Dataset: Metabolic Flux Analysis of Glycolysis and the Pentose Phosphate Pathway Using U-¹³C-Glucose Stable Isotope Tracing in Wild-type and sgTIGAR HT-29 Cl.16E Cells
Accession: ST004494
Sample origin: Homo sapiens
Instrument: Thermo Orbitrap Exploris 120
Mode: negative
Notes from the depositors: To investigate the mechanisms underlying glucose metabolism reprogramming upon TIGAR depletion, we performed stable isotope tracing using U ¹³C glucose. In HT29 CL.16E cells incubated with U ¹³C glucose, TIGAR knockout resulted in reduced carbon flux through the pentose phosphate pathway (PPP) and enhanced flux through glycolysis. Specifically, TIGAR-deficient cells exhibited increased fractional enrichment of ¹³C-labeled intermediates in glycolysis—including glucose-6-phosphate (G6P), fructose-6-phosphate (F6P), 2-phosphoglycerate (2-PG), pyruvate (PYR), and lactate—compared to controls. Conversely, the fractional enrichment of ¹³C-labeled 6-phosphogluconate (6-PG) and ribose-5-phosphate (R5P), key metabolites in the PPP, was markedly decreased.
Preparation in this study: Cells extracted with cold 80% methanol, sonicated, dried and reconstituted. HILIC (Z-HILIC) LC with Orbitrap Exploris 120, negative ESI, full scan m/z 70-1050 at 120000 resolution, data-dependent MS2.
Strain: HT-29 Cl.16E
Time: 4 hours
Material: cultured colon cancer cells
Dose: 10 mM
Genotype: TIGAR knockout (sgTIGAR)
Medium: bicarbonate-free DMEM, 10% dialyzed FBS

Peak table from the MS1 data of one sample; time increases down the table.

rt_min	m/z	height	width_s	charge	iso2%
3.61	477.0991	2.2e5	2	-	-
3.61	318.9798	1.8e5	9	-	-
3.61	194.9058	1.6e6	2	-	-
3.61	132.8864	1.2e6	6	1	12
3.61	367.0272	7.5e5	2	-	-
3.61	156.9122	6.0e5	6	-	-
3.61	272.7950	4.3e5	5	-	-
3.61	257.8192	4.3e5	1	-	-
3.61	298.0998	4.1e5	3	-	-
3.61	129.8930	4.1e5	4	-	-
3.61	219.8454	3.8e5	1	-	-
3.61	177.8600	3.7e5	6	-	-
3.61	195.9059	3.4e5	2	-	-
3.61	174.8609	3.2e5	6	-	-
3.61	114.9207	3.1e5	14	-	-
3.61	191.0197	3.1e5	5	-	-
3.61	236.7994	2.6e5	2	-	-
3.61	170.8294	2.1e5	3	-	-
3.61	295.0899	1.8e5	2	-	-
3.61	166.8366	1.5e6	3	-	-
3.61	168.8320	1.1e6	3	-	-
3.61	210.8423	9.3e5	4	-	-
3.61	164.0717	6.3e5	6	-	-
3.61	180.8595	5.6e5	6	-	-
3.61	283.0808	5.5e5	6	-	-
3.61	255.8221	4.5e5	2	-	-
3.61	178.8588	4.5e5	5	-	-
3.61	212.8394	4.0e5	4	-	-
3.61	284.7749	3.3e5	4	-	-
3.61	114.9196	2.6e5	9	-	-
3.61	154.8808	2.3e5	4	-	-
3.61	130.0510	2.3e5	8	-	-
3.61	285.0779	2.3e5	5	-	-
3.61	182.8616	2.3e5	7	-	-
3.61	458.6507	2.1e5	2	-	-
3.61	828.3676	2.0e5	4	-	-
3.61	275.0540	2.0e5	6	-	-
3.61	158.8467	1.8e5	5	-	-
3.62	270.7980	1.3e6	4	-	-
3.62	114.0561	1.3e6	2	-	-
3.62	266.8039	1.2e6	4	-	-
3.62	130.0874	1.0e6	8	1	-
3.62	253.0929	6.6e5	3	1	-
3.62	185.0762	6.6e5	5	-	-
3.62	152.8837	6.0e5	4	-	-
3.62	247.1041	4.2e5	5	-	-
3.62	442.6768	3.1e5	3	-	-
3.62	348.9326	2.6e5	2	-	-
3.62	234.8023	2.6e5	2	-	-
3.62	344.9318	2.5e5	1	-	-
3.62	342.9339	2.5e5	2	-	-
3.62	324.7626	2.2e5	3	-	-
3.62	233.7998	2.2e5	1	-	-
3.62	345.9330	2.0e5	2	-	-
3.62	580.5593	2.0e5	3	-	-
3.62	239.0773	1.9e5	5	-	-
3.62	462.6449	1.8e5	3	-	-
3.62	232.8017	1.8e5	1	-	-
3.62	620.5470	1.7e5	3	-	-
3.62	118.0422	1.6e6	1	-	-
3.62	84.9512	1.1e6	4	-	-
3.62	132.9002	9.4e5	5	-	-
3.62	116.0717	8.1e5	2	-	-
3.62	150.8867	7.1e5	4	-	-
3.62	137.8919	7.1e5	5	-	-
3.62	208.8453	7.0e5	4	-	-
3.62	203.0674	6.5e5	4	-	-
3.62	170.8333	5.2e5	5	-	-
3.62	159.0411	4.9e5	4	-	-
3.62	179.0561	4.9e5	8	-	-
3.62	560.5911	4.6e5	3	-	-
3.62	444.6738	4.2e5	3	-	-
3.62	504.6297	4.2e5	2	-	-
3.62	500.6355	4.0e5	2	-	-
3.62	323.1072	3.8e5	3	-	-
3.62	562.5881	3.8e5	3	-	-
3.62	576.5650	3.7e5	3	-	-
3.62	169.8315	3.2e5	4	-	-
3.62	346.9317	2.4e5	2	-	-
3.62	133.0143	2.3e5	2	-	-
3.62	221.0602	2.2e5	3	-	-
3.62	221.0472	2.2e5	2	-	-
3.62	286.7720	2.2e5	4	-	-
3.62	384.7182	2.2e5	2	-	-
3.62	506.6265	2.2e5	3	-	-
3.62	574.5680	2.1e5	4	-	-
3.62	808.3999	2.1e5	3	-	-
3.62	446.6709	2.0e5	4	-	-
3.62	154.8688	2.0e5	3	-	-
3.62	792.4257	1.9e5	3	-	-
3.62	826.3705	1.9e5	2	-	-
3.62	174.8289	1.8e5	2	-	-
3.62	386.7152	1.8e5	3	-	-
3.62	796.4198	1.7e5	3	-	-
3.63	153.8686	1.4e6	1	-	-
3.63	155.8656	8.9e5	2	-	-
3.63	119.9470	5.5e5	1	-	-
3.63	502.6325	4.5e5	3	-	-
3.63	84.0455	4.4e5	1	-	-
3.63	328.7566	4.0e5	2	-	-
3.63	326.7596	3.9e5	4	-	-
3.63	172.8301	3.7e5	4	-	-
3.63	281.2486	3.6e5	16	1	-
3.63	201.8020	3.5e5	3	-	-
3.63	168.8362	3.5e5	5	-	-
3.63	578.5623	3.2e5	4	-	-
3.63	812.3938	3.0e5	3	-	-
3.63	810.3968	3.0e5	3	-	-
3.63	460.6478	2.5e5	3	-	-
3.63	634.5234	1.9e5	2	-	-
3.63	253.2173	1.9e5	15	-	-
3.63	174.8396	1.9e5	2	-	-
3.63	262.7841	1.7e5	3	-	-
3.63	126.9050	1.7e5	3	-	-
3.63	255.2330	8.8e5	17	1	-
3.63	112.9856	4.2e5	10	-	-
3.63	518.6064	2.9e5	3	-	-
3.63	564.5852	2.7e5	2	-	-
3.63	98.9491	2.7e5	4	-	-
3.63	520.6036	2.5e5	4	-	-
3.63	618.5495	1.8e5	3	-	-
3.64	112.9225	6.8e5	13	-	-
3.64	558.5940	3.4e5	2	-	-
3.64	516.6093	2.2e5	4	-	-
3.64	794.4224	1.9e5	2	-	-
3.64	592.5389	1.7e5	3	-	-
3.64	153.8686	1.3e6	2	-	-
3.64	105.0378	4.4e5	3	-	-
3.64	278.9814	1.7e5	5	-	-
3.65	116.9286	1.1e6	4	-	-
3.65	177.9031	1.8e5	5	-	-
3.65	283.2643	4.3e5	16	-	-
3.65	189.8614	3.2e5	3	-	-
3.65	192.8563	2.3e5	2	-	-
3.65	285.0015	9.0e5	4	1	-
3.65	144.8664	4.9e5	4	-	-
3.65	116.0628	3.9e5	12	-	-
3.65	146.8635	3.6e5	3	-	-
3.65	186.9247	2.3e5	3	-	-
3.65	191.8588	2.1e5	2	-	-
3.65	295.8199	2.0e5	4	-	-
3.66	255.8221	7.2e5	2	-	-
3.66	221.8425	5.1e5	2	-	-
3.66	190.8593	3.8e5	3	-	-
3.66	116.9725	3.8e5	2	-	-
3.66	259.8162	3.0e5	2	-	-
3.66	261.8924	2.2e5	3	-	-
3.66	219.8454	7.7e5	2	-	-
3.66	257.8192	7.6e5	2	-	-
3.67	309.9411	4.9e5	2	-	-
3.67	311.9381	3.6e5	2	-	-
3.67	119.9470	1.6e6	5	-	-
3.67	121.9441	5.1e5	5	-	-
3.68	74.0239	1.5e6	4	-	-
3.68	116.9725	6.1e5	1	-	-
3.68	164.0717	4.5e5	8	-	-
3.69	146.9660	1.6e6	2	-	-
3.69	82.9541	1.1e6	2	-	-
3.69	158.9391	2.0e5	8	-	-
3.70	76.0395	2.5e5	2	-	-
3.70	245.0433	2.2e5	4	-	-
3.70	80.9168	1.9e5	5	-	-
3.70	92.9280	1.6e6	2	-	-
3.70	201.0255	1.3e6	6	1	-
3.70	167.0657	1.2e6	2	-	-
3.70	71.0139	8.1e5	2	-	-
3.70	119.0350	4.5e5	2	-	-
3.70	323.1071	3.2e5	4	-	-
3.70	379.1611	1.8e5	2	-	-
3.70	256.9341	1.8e5	4	-	-
3.70	265.1479	1.7e5	3	-	-
3.71	217.0031	7.3e5	11	-	-
3.71	222.0466	6.3e5	4	-	-
3.71	469.0292	2.3e5	2	-	-
3.71	225.0542	1.8e5	3	-	-
3.71	179.0561	1.2e6	2	-	-
3.71	149.0551	8.4e5	2	-	-
3.71	184.0729	2.9e5	4	-	-
3.71	91.0311	2.6e5	3	-	-
3.71	362.9817	2.5e5	4	-	-
3.71	338.9372	1.8e5	4	-	-
3.71	410.9873	1.7e5	2	-	-
3.72	305.0231	7.8e5	3	1	6
3.72	101.0244	5.9e5	4	-	-
3.72	387.0261	4.9e5	2	-	-
3.72	87.0273	4.4e5	4	-	-
3.72	85.0295	4.1e5	5	-	-
3.72	436.0716	3.8e5	4	-	-
3.72	280.9786	3.6e5	4	-	-
3.72	161.0455	3.3e5	5	-	-
3.72	283.0286	2.5e5	4	-	-
3.72	198.9755	2.0e5	4	-	-
3.72	117.0378	1.9e5	2	-	-
3.72	234.9758	1.9e5	11	-	-
3.72	113.0244	6.3e5	5	-	-
3.72	154.0623	5.7e5	4	-	-
3.72	119.0350	5.0e5	3	-	-
3.72	100.0306	4.8e5	4	-	-
3.72	76.0396	4.7e5	4	-	-
3.72	248.0718	4.2e5	3	-	-
3.72	212.0234	2.2e5	2	-	-
3.72	78.9189	1.9e5	4	-	-
3.73	116.9725	1.0e6	4	-	-
3.73	136.0518	5.5e5	4	-	-
3.73	209.1547	2.9e5	10	-	-
3.73	565.2291	2.8e5	3	-	-
3.73	559.2090	2.5e5	2	-	-
3.73	74.9998	1.7e5	3	-	-
3.73	71.0139	9.3e5	3	-	-
3.73	90.0188	6.5e5	4	-	-
3.73	118.9695	4.0e5	4	-	-
3.73	102.0463	1.9e5	5	-	-
3.74	167.0657	1.6e6	3	-	-
3.74	179.0561	1.2e6	1	-	-
3.74	82.9541	8.3e5	2	-	-
3.74	131.0445	2.4e5	4	-	-
3.74	403.0000	1.9e5	2	-	-
3.74	377.1388	1.8e5	4	-	-
3.74	253.1445	1.7e5	8	-	-
3.74	367.1053	1.4e6	3	1	-
3.74	377.1458	1.0e6	4	-	-
3.74	372.1221	7.1e5	4	-	-
3.74	366.1089	3.5e5	3	1	47
3.74	143.9915	3.2e5	4	-	-
3.74	87.0088	2.0e5	6	-	-
3.75	114.0561	8.0e5	7	-	-
3.75	413.1159	6.8e5	1	-	-
3.75	112.0517	4.6e5	11	-	-
3.75	407.0957	2.6e5	1	-	-
3.75	371.1256	2.1e5	3	-	-
3.75	111.0200	1.9e5	3	-	-
3.75	187.0724	1.7e5	2	-	-
3.75	395.1053	1.9e6	1	1	-
3.75	317.1178	1.5e6	3	-	-
3.75	130.0874	8.3e5	3	-	-
3.75	389.0853	7.9e5	1	-	-
3.75	112.9856	5.4e5	5	-	-
3.75	75.0088	4.9e5	1	-	-
3.75	134.0473	3.5e5	12	-	-
3.75	148.0074	3.1e5	2	-	-
3.75	313.1044	3.1e5	2	-	-
3.75	316.1214	3.1e5	4	-	-
3.75	83.0251	2.6e5	2	-	-
3.75	394.1019	2.5e5	1	-	-
3.75	91.0311	2.2e5	2	-	-
3.75	304.1345	2.1e5	1	-	-
3.75	371.1597	2.0e5	2	-	-
3.75	72.9931	1.8e5	5	-	-
3.75	275.1078	1.7e5	2	-	-
3.75	201.0255	1.2e6	4	1	17
3.75	85.0043	5.0e5	17	1	-
3.75	286.1038	4.9e5	1	-	-
3.75	311.0977	2.8e5	2	-	-
3.75	572.8603	2.1e5	3	-	-
3.75	654.8633	1.7e5	2	-	-
3.76	269.0794	4.1e5	1	-	-
3.76	223.0284	4.0e5	5	-	-
3.76	183.0606	1.8e5	1	-	-
3.76	132.9464	5.7e5	2	-	-
3.76	74.0247	4.8e5	2	-	-
3.76	221.0307	3.2e5	1	-	-
3.76	119.0170	2.7e5	1	-	-
3.76	235.9737	2.3e5	3	-	-
3.77	320.9970	4.9e5	3	1	-
3.77	418.9740	3.9e5	2	1	-
3.77	159.9654	3.8e5	3	-	-
3.78	157.9942	1.7e6	1	-	-
3.78	614.9279	2.3e5	3	-	-
3.78	516.9510	2.0e5	3	-	-
3.78	156.0060	1.8e5	2	-	-
3.79	760.7436	1.8e5	2	-	-
3.79	239.9973	1.8e5	9	-	-
3.79	534.9226	5.2e5	9	-	-
3.79	112.0517	3.9e5	5	-	-
3.79	631.9052	3.1e5	8	-	-
3.79	533.9283	2.4e5	9	-	-
3.80	729.8823	2.5e5	7	-	-
3.80	641.0905	2.0e5	13	-	-
3.80	337.9744	3.9e5	9	-	-
3.81	820.7834	4.2e5	4	1	-
3.81	883.7681	3.4e5	6	-	-
3.81	826.8560	9.2e5	7	-	-
3.81	622.8314	8.1e5	4	1	-
3.81	524.8544	6.7e5	5	-	-
3.81	818.7856	5.1e5	4	-	-
3.81	787.7898	2.0e5	6	-	-
3.81	433.9064	2.0e5	4	-	-
3.81	143.9705	1.7e5	5	-	-
3.82	426.8773	1.1e6	5	-	-
3.82	428.8749	6.8e5	5	-	-
3.82	604.8652	6.0e5	6	-	-
3.82	112.9225	4.7e5	10	-	-
3.82	1042.7804	3.0e5	3	-	-
3.82	918.7601	2.5e5	6	-	-
3.82	885.7659	2.4e5	5	-	-
3.82	1016.7367	1.7e5	5	-	-
3.82	588.8340	1.5e6	7	1	-
3.82	720.8084	5.8e5	4	-	-
3.82	722.8060	4.0e5	4	1	41
3.82	436.9062	3.3e5	4	-	-
3.82	139.9756	3.2e5	5	-	-
3.82	848.8247	2.0e5	4	-	-
3.82	332.8959	1.8e5	4	-	-
3.83	328.9005	1.4e6	5	1	58
3.83	748.8489	1.3e6	4	-	-
3.83	882.7648	1.3e6	6	-	-
3.83	1038.7833	1.1e6	4	1	65
3.83	980.7415	9.9e5	6	1	-
3.83	944.8030	7.1e5	4	-	-
3.83	134.9434	6.5e5	5	-	-
3.83	624.8289	5.3e5	5	1	-
3.83	916.7619	3.9e5	4	-	-
3.83	788.7845	3.2e5	6	-	-
3.83	410.9098	2.9e5	7	-	-
3.83	926.8311	2.9e5	6	-	-
3.83	446.9268	2.9e5	3	-	-
3.83	632.8601	2.3e5	3	-	-
3.83	534.8833	2.3e5	5	-	-
3.83	335.9296	2.3e5	4	-	-
3.83	750.8482	2.2e5	3	-	-
3.83	355.9194	1.9e5	9	-	-
3.83	730.8370	1.9e5	2	-	-
3.83	884.7632	1.2e6	6	-	-
3.83	71.8755	1.0e6	4	-	-
3.83	356.9411	8.6e5	5	1	-
3.83	632.8997	8.1e5	8	-	-
3.83	201.0710	6.2e5	4	1	29
3.83	82.7619	5.7e5	4	-	-
3.83	828.8541	4.4e5	7	-	-
3.83	72.0975	4.2e5	4	-	-
3.83	490.8571	3.5e5	8	-	-
3.83	606.8628	3.3e5	6	-	-
3.83	338.9291	3.2e5	5	-	-
3.83	82.9839	2.6e5	2	-	-
3.83	93.6484	2.5e5	4	-	-
3.83	740.8581	2.2e5	3	-	-
3.83	642.8805	1.9e5	5	-	-
3.83	430.8727	1.7e5	4	-	-
3.83	607.0308	1.7e5	4	-	-
3.84	630.9019	1.9e6	8	-	-
3.84	255.9712	1.5e6	5	-	-
3.84	454.9175	1.1e6	4	1	-
3.84	846.8263	1.0e6	4	1	-
3.84	408.9113	8.5e5	6	-	-
3.84	526.8519	4.4e5	5	-	-
3.84	827.8594	3.3e5	4	-	-
3.84	886.7617	3.3e5	5	-	-
3.84	250.9729	2.7e5	2	-	-
3.84	544.9039	2.5e5	3	-	-
3.84	453.8964	1.8e5	5	-	-
3.84	732.8767	1.7e5	4	-	-
3.84	93.8704	1.7e5	4	-	-
3.84	784.7879	1.8e6	6	1	68
3.84	532.9249	1.8e6	9	-	-
3.84	650.8716	1.8e6	4	1	10
3.84	203.0866	1.4e6	5	-	-
3.84	310.9343	9.0e5	7	-	-
3.84	552.8944	8.7e5	5	1	-
3.84	982.7400	7.4e5	6	-	-
3.84	730.8769	5.6e5	8	-	-
3.84	142.9752	5.3e5	5	-	-
3.84	230.9234	3.9e5	5	-	-
3.84	749.8524	2.7e5	3	-	-
3.84	1022.8096	2.4e5	5	-	-
3.84	728.8789	1.4e6	8	-	-
3.84	508.8864	3.9e5	4	-	-
3.84	924.8325	3.9e5	7	-	-
3.84	984.7393	3.0e5	6	-	-
3.84	299.0025	2.8e5	8	-	-
3.84	690.8072	2.7e5	5	-	-
3.85	338.9690	5.9e5	10	-	-
3.85	203.0821	2.8e5	5	-	-
3.85	396.9794	2.6e5	7	-	-
3.85	201.0255	1.0e6	3	-	-
3.85	590.8318	5.3e5	8	-	-
3.85	494.9565	2.9e5	7	-	-
3.85	983.7426	2.7e5	4	-	-
3.85	312.9325	2.1e5	6	-	-
3.86	506.8883	8.7e5	6	-	-
3.86	392.8800	2.0e5	14	-	-
3.88	436.9457	6.4e5	9	-	-
3.88	840.7539	1.7e5	4	-	-
3.88	92.0345	7.9e5	2	-	-
3.88	866.7910	3.5e5	6	-	-
3.89	89.0244	8.2e5	1	-	-
3.89	964.7679	2.2e5	10	-	-
3.89	240.9920	1.9e5	9	-	-
3.89	156.9958	2.0e5	2	-	-
3.90	201.0255	1.3e6	6	-	-
3.90	132.9464	4.7e5	7	-	-
3.90	112.0517	4.3e5	3	-	-
3.90	672.8351	2.0e5	8	-	-
3.90	89.0244	8.9e5	1	-	-
3.90	92.0345	8.4e5	2	-	-
3.90	768.8140	4.9e5	6	1	49
3.90	161.0455	4.3e5	3	-	-
3.91	614.9279	3.5e5	4	1	-
3.91	516.9510	3.5e5	4	1	-
3.91	119.0170	3.3e5	2	-	-
3.91	118.0412	2.7e5	4	-	-
